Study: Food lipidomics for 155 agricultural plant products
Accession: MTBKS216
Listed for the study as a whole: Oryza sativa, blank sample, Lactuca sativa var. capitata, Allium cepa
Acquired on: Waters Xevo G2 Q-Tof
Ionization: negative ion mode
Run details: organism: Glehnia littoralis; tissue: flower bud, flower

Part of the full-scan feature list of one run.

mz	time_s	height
101.930	651	2.5e2
123.057	652	6.8e2
106.039	652	2.3e2
219.844	652	5.7e2
320.719	652	5.7e2
699.494	652	5.4e2
756.438	652	4.8e2
696.466	652	4.8e2
195.810	652	4.2e2
300.205	653	3.4e2
758.459	653	2.4e2
136.055	653	2.6e2
322.713	653	4.6e2
187.938	653	2.5e2
195.813	654	6.4e2
255.823	654	3.0e2
107.025	654	2.1e2
144.881	654	4.9e2
673.461	654	2.2e2
734.478	655	4.2e2
138.021	655	4.1e2
320.715	655	3.6e2
146.966	655	3.0e2
120.054	655	2.0e2
142.887	655	7.0e2
698.487	655	4.7e2
146.959	656	4.4e2
134.036	656	2.7e2
758.447	656	2.6e2
696.463	656	4.6e2
221.841	656	2.0e2
261.881	656	3.7e2
324.708	656	2.2e2
320.721	657	4.9e2
182.837	657	2.8e2
257.827	657	2.0e2
700.508	657	4.2e2
195.810	657	5.0e2
300.207	658	3.4e2
672.474	658	5.2e2
199.803	658	5.0e2
699.507	658	6.0e2
110.041	658	2.0e2
320.715	659	5.0e2
142.886	659	2.9e2
219.845	659	4.8e2
187.940	660	4.9e2
139.006	660	2.6e2
782.469	660	2.5e2
760.478	660	3.2e2
344.187	660	2.5e2
124.054	660	2.3e2
134.038	661	3.2e2
485.283	662	2.5e2
136.053	662	2.4e2
160.971	662	2.2e2
195.808	662	4.3e2
318.718	662	3.4e2
101.931	662	2.4e2
146.963	662	3.8e2
697.484	663	9.4e2
123.057	663	6.2e2
199.807	663	3.3e2
167.875	663	2.2e2
674.479	663	2.9e2
243.897	663	2.0e2
221.844	663	3.0e2
204.933	664	2.8e2
142.882	664	4.3e2
219.843	664	4.3e2
187.944	664	2.9e2
756.443	665	2.8e2
144.880	665	5.3e2
700.497	665	3.5e2
300.205	666	5.5e2
199.804	666	4.3e2
142.883	666	3.2e2
320.719	666	5.8e2
146.966	666	3.5e2
696.478	666	6.2e2
299.197	666	6.9e2
197.808	667	6.2e2
106.041	667	4.5e2
219.846	667	4.0e2
319.227	667	2.7e2
195.808	667	6.1e2
758.470	667	2.1e2
699.508	667	7.3e2
257.820	667	2.0e2
245.951	668	3.1e2
120.053	668	2.1e2
485.280	668	2.1e2
320.714	668	3.9e2
300.209	668	2.0e2
127.050	668	3.7e2
780.454	668	2.3e2
318.719	669	2.0e2
734.463	669	3.8e2
221.844	670	7.0e2
199.805	670	3.0e2
